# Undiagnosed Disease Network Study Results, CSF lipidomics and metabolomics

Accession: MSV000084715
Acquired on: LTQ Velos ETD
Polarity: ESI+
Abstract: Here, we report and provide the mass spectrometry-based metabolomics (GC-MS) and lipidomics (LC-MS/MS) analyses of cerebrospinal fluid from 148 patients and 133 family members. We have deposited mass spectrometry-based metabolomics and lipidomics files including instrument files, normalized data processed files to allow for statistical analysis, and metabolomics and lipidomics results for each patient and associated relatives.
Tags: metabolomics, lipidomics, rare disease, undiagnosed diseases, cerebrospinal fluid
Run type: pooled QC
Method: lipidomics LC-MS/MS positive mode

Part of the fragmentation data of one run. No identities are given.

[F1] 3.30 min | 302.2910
285.2380:100 284.3358:5 270.2325:37 162.1642:2 146.0328:2 145.0364:47 143.0870:29

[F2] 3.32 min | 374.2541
357.1288:28 356.1739:19 355.2116:2 346.2797:3 342.3457:5 339.0697:13 338.1252:100 331.1195:2 329.2505:3 323.1540:2 317.0149:2 316.1950:2 315.1290:3 314.0964:3 311.1740:1 302.2730:2 297.1432:5 295.0347:2 294.0512:15 290.1115:2 289.0079:1 284.2499:1 273.9891:1 273.2283:1 239.0667:3 206.9643:2 202.1401:2 169.1459:2 157.0466:2 156.0322:4 155.1930:2 146.0546:48 123.1628:1 113.0578:6 109.1297:1 86.1110:33

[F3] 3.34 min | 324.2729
307.1231:56 306.1959:100 296.1786:7 293.2479:13 292.2672:28 289.1607:9 288.2209:19 282.9296:5 281.1239:15 280.0760:10 279.1740:18 278.3330:16 268.2953:11 267.1093:19 266.1967:10 265.2171:27 264.3138:22 263.2327:10 262.2599:11 258.2564:6 251.1723:6 248.2705:14 246.2632:7 239.0628:6 237.1245:8 228.2054:6 224.2650:8 223.0589:6 221.2385:5 195.1458:5 185.1629:14 180.1916:6 179.0683:6 159.1257:5 114.1250:10 99.0222:33

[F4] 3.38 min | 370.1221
353.2686:17 352.2997:34 351.3177:9 339.1829:6 338.1704:49 335.1789:11 334.1314:5 325.1138:4 324.1531:4 323.1901:10 322.1683:100 314.1575:3 312.2064:4 311.3383:6 310.2726:9 307.0766:3 295.1085:4 294.1317:15 284.8293:2 282.2310:3 281.3228:4 265.3257:2 252.1281:2 240.9795:3 240.0401:2 237.1724:4 229.1186:3 225.0815:28 202.1525:5 198.0754:3 177.1129:2 175.1912:2 167.0643:28 157.1233:3 156.0047:8 149.8344:3

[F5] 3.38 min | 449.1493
449.1461:15 393.0871:100 337.0243:55 260.9930:10 163.0157:1 147.1170:2

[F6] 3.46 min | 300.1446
300.1480:100 283.1489:32 282.2830:21 272.1612:3 269.2338:2 268.2842:10 265.2799:2 264.1434:6 258.2797:1 255.2828:1 254.1654:4 244.1140:1 241.9851:1 241.0374:3 240.1366:7 239.1667:3 238.0907:1 237.0967:14 230.0550:1 227.8486:2 226.2081:3 214.1755:1 209.1418:2 201.1542:1 198.1390:1 186.1172:1 169.1652:1 168.1609:1 160.1547:3 148.1320:1 142.9893:1 141.1260:1 129.9802:1 109.1456:1 99.1170:1 86.0569:28

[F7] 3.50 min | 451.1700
434.2115:1 433.1387:46 395.9102:1 395.0831:100 394.2533:5 393.1578:1 391.1672:3 387.1498:48 377.1591:2 339.0854:1 331.1440:3

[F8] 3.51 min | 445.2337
439.9207:28 389.0089:29 341.0186:46 316.1844:51 315.1779:40 310.8561:29 301.2419:28 300.1435:97 295.1931:33 271.2059:100 255.1194:36 243.1222:33 235.8098:27 193.0822:28 137.0562:37 135.8463:27 133.0863:45

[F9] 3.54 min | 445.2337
445.2371:24 436.8859:3 436.2525:3 429.1704:27 428.2753:100 427.2711:57 426.2332:7 413.2719:7 410.1602:6 409.2239:10 403.0846:4 401.0709:4 399.3246:8 389.1213:4 387.0926:11 385.1458:18 373.2588:3 371.1833:5 362.7209:5 357.3159:5 355.3414:5 341.1248:4 333.3046:5 327.2318:4 325.1547:3 319.2102:2 313.2828:7 285.1360:2 271.2392:16 253.0826:7 237.2321:3 236.0818:3 197.2205:3 191.8956:3 153.0034:3 123.0615:2

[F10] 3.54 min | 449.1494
449.1442:15 393.0869:100 392.1109:4 337.0243:54 308.1219:1 260.9931:14 253.0799:3 163.0150:1 147.1170:2

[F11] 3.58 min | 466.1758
466.1771:23 448.1746:3 437.4768:1 434.1580:100 433.1539:11 410.1212:17 409.1180:6 394.2042:2 393.0890:3 388.1972:61 387.1949:5 378.0956:33 377.0927:14 370.1863:18 369.1882:2 348.0881:2 332.1344:79 331.1308:32 322.0321:3 321.0282:3 314.1239:4 313.1204:2 245.0935:2 181.0267:3 175.0148:2 165.0296:2 150.9257:1 147.0209:3 134.1177:4 117.0104:4 95.0849:1

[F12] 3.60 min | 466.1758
449.9744:1 449.0823:100 447.2384:2 438.0979:1 434.1078:42 433.1703:7 431.1899:1 430.2726:1 410.1195:19 409.1456:5 408.4802:2 407.1371:1 406.2775:1 388.1772:25 387.1886:5 378.1218:1 332.2245:2

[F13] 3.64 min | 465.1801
447.2669:2 433.1096:100 409.0833:40 408.2730:2 387.1701:63 377.0896:3 331.1223:4

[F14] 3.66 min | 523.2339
514.8212:7 506.2631:17 505.3459:27 504.5451:6 493.1716:3 491.3360:8 487.2044:7 480.4533:3 479.1410:7 477.3933:6 467.3081:5 465.1656:100 464.4518:6 463.2558:30 462.5145:3 461.3281:5 458.9966:3 443.3036:3 441.1083:3 437.2487:3 435.2411:9 433.2907:5 409.2662:3 403.2888:7 393.2899:4 353.2746:4 351.0994:4 349.1513:4 335.1573:3 307.1421:4 305.1199:5 295.1826:4 277.2350:3 263.1191:3 223.1981:3 221.2008:3

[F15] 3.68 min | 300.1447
283.1284:100 282.2065:74 272.1519:14 268.1705:6 265.1401:4 264.1864:3 258.1512:13 257.2932:6 254.1681:14 246.1657:4 244.1026:5 241.1118:11 240.1550:13 239.2942:4 238.1328:3 237.1511:4 228.1350:8 226.0782:4 225.1969:10 223.0403:3 217.2238:5 216.2616:3 214.1992:4 212.2517:6 202.0028:5 176.1492:5 174.0031:6 171.1497:3 167.1341:4 161.1876:3 160.1314:26 156.0719:7 155.1364:4 148.0634:3 132.1771:4 124.1406:3

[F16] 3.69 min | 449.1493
449.1436:17 393.0861:100 392.1107:8 391.1097:1 371.1991:1 353.1898:2 337.0241:58 269.1302:4 260.9928:13 181.0622:2 163.0157:1 147.1169:2

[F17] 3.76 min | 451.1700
451.1644:84 433.1548:51 395.1024:100 387.1940:60 377.0919:25 369.1828:5 339.0403:9 331.1312:55 321.0293:3 313.1198:2 275.0681:1 231.0784:4 175.0154:2 165.0315:8 135.0208:2 117.0101:1

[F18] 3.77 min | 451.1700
434.1482:1 433.1244:49 395.1024:100 394.1963:4 393.2400:2 391.1380:3 387.1716:49 377.0688:2 331.1544:4

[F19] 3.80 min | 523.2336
517.2132:2 514.8104:6 506.1007:8 505.0464:21 493.1069:3 491.2256:3 488.2073:3 487.2254:6 479.1435:8 477.3128:2 470.5007:2 467.2831:2 465.9600:2 465.1157:100 463.1145:17 461.3577:2 458.8791:3 450.3523:2 449.0262:2 444.5080:5 443.7172:4 435.2429:8 434.3530:3 433.2231:4 425.1641:4 423.1988:4 421.0117:2 419.2842:2 409.1310:5 407.1718:4 367.2191:2 349.1177:2 293.2216:2 279.1112:2 237.0124:2 123.0976:2

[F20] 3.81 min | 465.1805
447.3113:1 433.9205:1 433.1090:100 409.1105:35 408.2239:2 387.1541:63 377.1402:3 369.2062:1 331.1194:4

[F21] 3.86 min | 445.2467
436.8229:8 429.1910:19 428.3001:100 427.3057:66 426.3147:5 413.2174:2 410.3449:2 405.3600:2 401.9746:2 401.2057:2 400.4220:4 399.3090:2 389.1395:4 387.3254:8 386.2092:2 385.2972:4 382.2496:2 377.2714:2 371.0496:2 369.3506:4 360.2292:2 355.3492:4 351.3182:2 345.1783:2 341.3161:3 333.1604:2 325.2572:3 316.2181:2 315.2516:3 313.2914:2 297.1170:3 275.3014:2 271.2692:5 255.1306:2 213.0150:2 197.2081:2

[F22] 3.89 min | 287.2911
269.1475:10 259.2760:1 251.2589:1 245.2248:2 241.2295:2 229.2518:1 227.1870:2 202.0402:8 201.0619:6 148.1434:2 147.0700:100 128.0657:13 105.1279:1 104.0623:10

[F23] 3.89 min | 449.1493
449.1434:17 393.0859:100 392.1107:11 337.0242:58 260.9929:14 163.0156:1 147.1174:2

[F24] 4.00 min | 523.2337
523.2299:65 517.2510:8 514.9893:4 506.1832:20 505.1805:17 503.9378:4 501.0608:3 491.2674:1 487.2452:4 481.0869:3 479.1219:3 475.2207:1 471.9684:2 467.0952:2 466.1320:3 465.2433:100 463.1041:10 462.4795:2 447.0411:2 443.0690:2 437.2314:2 435.3363:2 429.7160:2 423.1145:1 405.1317:2 395.3114:2 393.1945:3 385.3694:2 367.1060:2 353.1901:1 337.2705:1 335.1738:1 305.2476:2 265.1542:4 248.9813:1 211.2193:3

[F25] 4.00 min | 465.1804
447.2015:1 433.1093:100 409.0901:40 408.2386:2 387.1528:63 377.0598:3 369.1707:1 331.1122:4

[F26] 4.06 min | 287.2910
269.1296:3 148.0213:2 147.1001:100 146.0630:1 129.0669:1 128.0611:14 105.0775:1 104.1184:8

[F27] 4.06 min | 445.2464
436.7365:3 429.1552:9 428.2862:100 427.2448:44 412.3576:1 410.1350:1 401.1755:2 400.0703:1 389.1453:2 387.2556:3 385.1996:5 381.3591:1 365.1760:1 355.2433:2 333.1723:1 316.1428:2 315.0977:2 233.1591:1

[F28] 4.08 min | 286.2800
201.0556:10 158.1670:3 148.0841:2 147.0938:100 146.1352:9 128.0496:11 104.1286:11

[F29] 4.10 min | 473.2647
409.1758:100 355.0756:6 291.2328:14 251.1858:5 247.2070:17 180.2269:5 177.1126:15 165.0910:15 147.0809:7 133.0864:53 131.0698:10 121.0650:28 119.0861:13 107.8782:5

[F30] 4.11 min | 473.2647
467.4719:100 462.4492:2 461.7835:10 456.2625:6 455.2584:19 454.2101:4 439.1263:1 431.7095:3 430.1586:1 428.3391:2 427.2702:4 426.0659:2 425.3445:53 419.3169:4 417.1469:5 415.0468:10 413.1514:6 409.2746:9 399.3031:2 388.0765:2 373.3397:4 364.7337:3 361.2403:3 360.2162:4 359.1341:4 353.3619:2 343.1321:2 335.2236:2 329.1414:4 308.8160:2 295.8011:2 291.2390:2 267.0657:2 239.1467:1 221.2537:2 127.1470:3

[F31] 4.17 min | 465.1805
433.7615:2 433.1258:100 409.1011:38 408.2381:2 387.1800:67 377.1230:3 331.1106:4

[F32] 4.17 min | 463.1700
463.1656:29 407.1028:100 351.0403:20 275.0088:13 177.0317:1 147.1171:1

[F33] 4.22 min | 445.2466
429.1544:26 428.2749:90 427.1950:100 413.1436:16 408.9682:11 403.3057:4 401.3056:11 400.2774:4 399.2308:7 388.9540:15 387.2014:17 385.1052:17 382.1794:6 371.0828:7 363.0861:4 357.2621:8 348.2607:3 341.0425:3 335.1124:5 329.9733:5 321.2803:6 313.2939:11 307.0490:5 301.1927:6 283.0533:3 281.2261:4 255.3211:12 253.1445:8 243.1140:4 229.2650:3 223.1991:7 213.2110:7 195.0774:6 187.1944:5 181.1457:6 165.1438:3

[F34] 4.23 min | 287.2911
270.2744:2 269.1020:24 259.2318:3 255.1057:2 251.2134:2 245.2006:3 241.2086:4 231.0806:2 227.2103:3 222.9836:1 217.1281:3 213.1284:2 177.1141:3 148.1201:2 147.0576:100 146.0420:1 127.9850:12 104.0606:13

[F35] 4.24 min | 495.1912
495.1863:11 477.2446:1 463.0911:1 439.7411:3 439.0681:100 385.0976:2 383.0339:1 369.1561:15 313.0975:2 195.0693:1

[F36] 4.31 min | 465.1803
448.1397:1 433.7855:3 433.1263:100 409.1022:49 408.2176:3 387.1628:62 377.0720:2 369.1701:1 331.0977:4

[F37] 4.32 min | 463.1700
463.1656:24 407.1030:100 351.0406:22 275.0090:12 177.0317:1 147.1173:1

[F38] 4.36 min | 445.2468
429.1497:91 428.2501:82 427.3776:100 417.4490:8 410.1997:18 408.3074:7 407.3365:9 392.0890:16 389.4334:15 387.1403:36 385.3214:49 381.2076:15 371.1670:9 370.2471:20 361.4030:13 358.9980:11 355.3051:29 341.2879:20 326.2300:15 325.1588:13 324.3126:9 317.3158:15 315.0929:7 313.2743:15 306.0475:11 303.1794:16 297.1415:8 283.2649:12 271.2158:15 244.8797:10 220.8452:11 216.2328:6 177.1262:7 170.0903:9 149.0915:13 135.0871:6

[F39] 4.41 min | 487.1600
482.0259:36 476.3561:28 469.4028:30 440.0112:100 431.2282:76

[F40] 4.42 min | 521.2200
512.7966:11 504.3141:35 503.0544:100 494.5757:5 491.3096:6 489.2428:8 486.3242:9 485.0997:36 484.3581:6 483.0572:9 476.9637:8 469.3540:8 468.4380:6 465.1285:52 464.1647:5 463.2069:30 462.1865:14 461.1326:50 459.3933:7 452.1487:7 447.0171:7 445.2356:6 444.3484:17 434.1384:65 433.1936:20 428.9542:9 409.1435:16 401.2180:12 387.3407:6 358.0663:6 303.2123:11 265.2134:6 237.2636:13 219.2336:7 211.1859:8 123.0907:9
